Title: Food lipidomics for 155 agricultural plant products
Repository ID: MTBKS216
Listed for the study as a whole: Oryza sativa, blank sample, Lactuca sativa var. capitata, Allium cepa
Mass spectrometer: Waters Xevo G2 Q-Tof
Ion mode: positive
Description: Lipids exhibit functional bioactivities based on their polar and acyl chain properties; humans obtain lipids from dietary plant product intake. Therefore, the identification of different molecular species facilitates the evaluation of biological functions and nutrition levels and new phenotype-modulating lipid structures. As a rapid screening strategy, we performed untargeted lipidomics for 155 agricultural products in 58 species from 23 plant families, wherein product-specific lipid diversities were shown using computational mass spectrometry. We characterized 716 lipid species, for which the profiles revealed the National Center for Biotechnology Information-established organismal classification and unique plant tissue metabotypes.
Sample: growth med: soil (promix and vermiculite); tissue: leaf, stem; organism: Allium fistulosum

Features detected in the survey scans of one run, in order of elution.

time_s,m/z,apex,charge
761,710.4640,3.3e2,-
761,715.4962,3.3e2,-
761,129.1016,4.8e2,-
761,167.0369,3.1e2,-
762,713.4995,2.8e2,-
762,195.1200,3.7e2,-
762,691.5187,3.4e2,-
762,871.5670,3.0e2,-
763,710.4876,3.9e2,-
763,693.4413,3.5e2,-
763,190.9572,9.3e2,-
763,688.4835,7.3e2,-
763,689.4907,6.1e2,-
764,129.1049,4.0e2,-
764,170.1313,7.6e2,-
764,391.2869,5.9e2,-
764,171.1504,3.4e2,-
764,392.2824,2.8e2,-
764,691.4910,3.8e2,-
764,118.0889,3.0e2,-
765,688.4669,2.8e2,-
765,673.4600,3.0e2,-
765,690.4968,8.7e2,-
765,712.4881,4.4e2,-
765,391.2932,4.4e2,-
765,716.5198,4.4e2,-
765,575.5089,3.2e2,-
766,695.4625,5.0e2,-
766,575.4983,2.9e2,-
766,697.4627,3.0e2,-
767,712.4910,4.6e2,-
767,690.5036,9.6e2,-
767,129.0976,3.3e2,-
768,207.1570,5.7e2,-
768,391.2821,5.2e2,-
768,190.9576,9.6e2,-
768,234.0561,7.7e2,-
768,215.0233,3.2e2,-
768,131.1040,2.8e2,-
769,149.0225,4.3e2,-
769,241.2001,3.2e2,2
769,541.8703,3.8e2,-
769,695.4694,3.3e2,-
769,688.4777,1.0e3,-
770,690.5078,1.1e3,-
770,171.1443,4.1e2,-
770,712.5018,3.1e2,-
770,391.2849,5.4e2,-
771,170.1255,6.9e2,-
771,714.5082,1.1e3,-
771,170.1347,5.4e2,-
771,149.0248,4.3e2,-
771,118.0860,5.8e2,-
771,716.5250,3.6e2,-
771,149.9203,3.0e2,-
772,714.4861,6.1e2,-
772,188.9578,9.5e2,-
772,186.0431,3.5e2,-
773,710.4706,3.2e2,-
773,689.5039,7.3e2,-
773,715.5177,4.2e2,-
773,241.2042,3.6e2,-
773,688.5135,5.0e2,-
775,714.5049,7.0e2,1
775,171.1430,3.8e2,-
775,139.9991,3.2e2,-
776,186.0411,5.7e2,-
776,205.0763,3.2e2,-
776,144.9847,3.7e2,-
776,170.1321,5.1e2,-
776,144.9810,3.0e2,-
777,716.5137,5.3e2,-
777,129.1022,3.7e2,-
777,782.5481,7.1e2,-
777,139.0442,2.8e2,-
778,782.5796,3.0e2,-
778,170.1278,6.7e2,-
778,200.0564,5.6e2,-
778,129.0975,4.0e2,-
778,171.1454,3.7e2,-
779,797.5322,2.8e2,-
779,688.4768,7.5e2,-
779,710.4746,3.6e2,-
779,792.5565,4.8e2,-
780,690.4944,5.5e2,-
780,792.5661,4.6e2,-
780,205.0835,3.3e2,-
781,712.4842,4.7e2,-
781,118.0853,5.4e2,-
781,144.9813,7.9e2,-
781,186.0428,7.0e2,-
781,200.0606,4.2e2,-
781,241.2014,4.5e2,-
783,149.0226,3.8e2,-
783,207.1554,3.8e2,-
783,149.9311,8.6e2,-
783,186.0469,3.7e2,-
783,714.5244,3.5e2,-
783,159.0361,2.8e2,-
785,690.5023,3.9e2,-
785,190.9595,6.9e2,-
785,714.4958,5.5e2,-
785,167.0148,4.5e2,-
785,186.0434,5.1e2,-
786,200.0585,4.7e2,-
786,792.5726,3.8e2,-
787,118.0866,5.8e2,-
788,714.5080,5.4e2,-
788,171.1485,3.1e2,-
788,690.4895,2.8e2,-
789,190.9548,8.2e2,-
789,118.0825,5.5e2,-
789,186.0423,3.1e2,-
789,147.9311,9.7e2,-
790,188.9590,6.5e2,-
790,197.0030,3.4e2,-
790,190.9581,1.1e3,-
790,170.1320,3.6e2,-
790,170.1289,6.8e2,-
794,196.9988,3.7e2,-
795,196.9954,5.4e2,-
795,155.9729,3.0e2,-
797,103.9557,8.0e2,-
797,105.9519,3.6e2,-
798,129.1008,4.5e2,-
798,171.1511,3.0e2,-
798,188.9570,7.7e2,-
798,103.9584,6.4e2,-
798,182.9857,4.4e2,-
799,129.1064,3.0e2,-
801,197.0001,4.9e2,-
803,105.9538,4.3e2,-
803,145.9878,3.1e2,-
803,190.9624,4.1e2,-
804,279.0950,2.8e2,-
805,171.1479,4.6e2,-
805,190.9520,5.4e2,-
807,103.9528,5.7e2,-
807,170.1325,4.4e2,-
808,170.1281,6.9e2,-
808,105.9512,4.1e2,-
808,155.9739,3.6e2,-
809,197.0016,4.1e2,-
810,149.9293,1.0e3,-
811,188.9578,7.4e2,-
811,182.9841,3.3e2,-
812,196.9966,3.4e2,-
812,190.9573,7.2e2,-
813,103.9555,5.5e2,-
813,215.0192,3.1e2,-
814,170.1300,5.6e2,-
814,147.9309,1.2e3,-
815,105.9514,4.8e2,-
815,391.2853,3.0e2,-
816,197.0012,4.1e2,-
816,171.1448,3.6e2,-
817,196.9975,3.9e2,-
817,171.1504,3.4e2,-
817,188.9544,5.8e2,-
818,190.9609,5.8e2,-
820,149.0140,4.6e2,-
821,241.1998,3.0e2,-
822,155.9766,3.5e2,-
822,690.5100,3.1e2,-
825,149.9309,9.5e2,-
825,188.9580,7.7e2,-
825,196.9992,4.1e2,-
825,170.1289,4.0e2,-
827,188.9627,3.1e2,-
828,118.0863,5.6e2,-
828,190.9598,4.4e2,-
828,129.1023,3.2e2,-
829,155.9747,3.2e2,-
829,171.1495,3.9e2,-
830,171.1449,3.9e2,-
831,170.1281,5.7e2,-
831,190.9657,5.5e2,-
832,118.0859,4.9e2,-
832,171.1493,3.7e2,-
833,196.9977,3.9e2,-
833,155.9691,6.6e2,-
833,171.1313,3.3e2,-
833,147.9326,6.9e2,-
835,215.0227,3.5e2,-
835,190.9580,8.6e2,-
835,155.9749,3.3e2,-
836,129.1053,3.4e2,-
836,234.0546,3.0e2,-
837,103.9558,4.4e2,-
838,145.9823,4.3e2,-
838,197.0000,3.3e2,-
839,118.0865,8.2e2,-
839,170.1333,4.5e2,-
839,149.0293,3.2e2,-
840,149.9307,7.6e2,-
840,188.9578,7.2e2,-
841,171.1503,3.8e2,-
842,147.9303,1.2e3,-
842,103.9534,3.5e2,-
842,197.0034,3.1e2,-
